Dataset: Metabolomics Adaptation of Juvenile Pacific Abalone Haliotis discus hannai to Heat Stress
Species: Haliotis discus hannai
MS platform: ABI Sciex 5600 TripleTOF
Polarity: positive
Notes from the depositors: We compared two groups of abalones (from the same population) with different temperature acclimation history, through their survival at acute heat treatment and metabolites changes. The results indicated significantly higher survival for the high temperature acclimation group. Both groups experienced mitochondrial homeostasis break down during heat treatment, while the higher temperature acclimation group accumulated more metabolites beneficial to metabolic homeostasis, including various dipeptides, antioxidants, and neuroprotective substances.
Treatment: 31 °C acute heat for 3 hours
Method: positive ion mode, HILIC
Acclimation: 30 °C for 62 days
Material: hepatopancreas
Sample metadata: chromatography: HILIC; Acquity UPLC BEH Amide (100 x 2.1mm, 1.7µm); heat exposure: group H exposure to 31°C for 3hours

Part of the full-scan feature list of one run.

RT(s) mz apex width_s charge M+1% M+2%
118 722.509 5.6e3 5 1 47 -
118 818.505 4.7e3 5 - - -
118 107.084 4.3e3 32 - - -
118 341.260 3.9e3 6 - - -
118 310.211 3.2e3 48 - - -
118 144.079 2.8e3 9 - - -
118 301.248 2.7e3 3 - - -
118 141.090 2.7e3 4 - - -
118 151.095 2.7e3 16 - - -
118 570.454 2.3e3 33 - - -
118 503.409 2.3e3 4 - - -
118 625.265 1.9e3 9 - - -
118 815.628 1.8e3 13 - - -
119 496.360 8.0e3 5 1 33 -
119 297.081 7.0e3 67 - - -
119 334.294 6.2e3 2 - - -
119 790.535 5.3e3 6 1 56 -
119 736.524 4.5e3 6 1 52 -
119 401.237 3.9e3 11 - - -
119 291.195 3.1e3 9 - - -
119 484.312 3.1e3 7 - - -
119 926.516 2.9e3 7 - - -
119 720.396 2.1e3 5 - - -
119 625.261 1.8e3 31 - - -
120 536.163 1.5e4 45 1 53 32
120 269.159 1.2e4 6 1 21 -
120 472.361 9.5e3 3 1 23 -
120 114.090 9.1e3 95 - - -
120 340.258 8.4e3 9 - - -
120 675.332 6.0e3 4 1 33 -
120 469.337 4.1e3 9 - - -
120 438.380 3.6e3 7 1 41 -
120 273.183 2.5e3 6 - - -
120 725.529 2.0e3 6 - - -
120 984.576 1.8e3 3 - - -
120 368.424 1.7e3 31 - - -
120 478.320 1.3e4 3 1 29 -
120 444.280 4.6e3 9 - - -
120 798.592 3.1e3 8 1 47 -
120 476.325 2.7e3 11 - - -
120 595.245 2.6e3 7 - - -
120 763.505 2.3e3 3 - - -
120 320.143 2.2e3 6 - - -
120 282.052 1.9e3 21 - - -
121 739.543 1.7e4 5 - - -
121 774.505 1.2e4 5 1 64 -
121 608.382 8.6e3 7 1 31 -
121 488.394 6.8e3 3 1 37 -
121 704.296 2.6e3 15 - - -
121 618.314 2.2e3 5 - - -
121 687.203 2.0e3 5 - - -
122 304.298 6.1e3 3 - - -
122 156.039 4.9e3 5 - - -
122 293.209 4.3e3 9 1 23 -
122 750.502 4.2e3 3 1 62 -
122 275.200 3.4e3 7 - - -
122 213.147 2.4e3 9 - - -
122 97.039 2.3e3 9 - - -
122 623.500 1.7e3 3 - - -
122 174.049 1.3e4 5 - - -
122 312.361 4.3e3 5 - - -
122 544.357 2.2e3 3 - - -
122 142.122 2.1e3 5 - - -
123 248.122 9.0e3 4 - - -
123 230.112 4.9e3 3 - - -
123 387.222 4.1e3 9 - - -
123 120.898 2.0e3 37 - - -
124 744.546 9.0e3 5 1 52 -
124 724.489 6.8e3 4 1 55 -
124 284.329 4.8e3 4 - - -
124 290.210 4.4e3 7 - - -
124 275.068 4.0e3 16 - - -
124 351.175 3.0e3 9 - - -
124 155.080 2.4e3 9 - - -
124 311.221 2.4e3 13 - - -
124 349.198 2.3e3 11 - - -
124 309.205 1.7e3 9 - - -
124 501.395 1.8e4 3 - - -
124 742.534 1.7e4 5 1 57 -
124 331.195 1.0e4 9 1 18 -
124 744.551 1.0e4 7 1 47 -
124 257.111 4.6e3 3 - - -
124 306.165 3.6e3 5 - - -
124 748.485 3.1e3 5 1 54 -
124 244.189 3.0e3 7 - - -
124 381.186 2.4e3 11 - - -
124 347.190 2.0e3 6 - - -
125 251.076 1.2e4 5 1 14 -
125 226.179 1.0e4 6 - - -
125 567.257 9.0e3 18 - - -
125 339.287 9.0e3 4 - - -
125 712.487 7.7e3 4 1 43 -
125 710.472 6.9e3 4 1 50 -
125 854.564 5.9e3 3 1 52 -
125 852.535 5.5e3 5 1 61 -
125 528.424 4.8e3 3 - - -
125 714.541 4.8e3 3 1 43 -
125 716.519 4.3e3 4 1 42 -
125 511.300 4.1e3 4 - - -
125 635.248 4.0e3 7 - - -
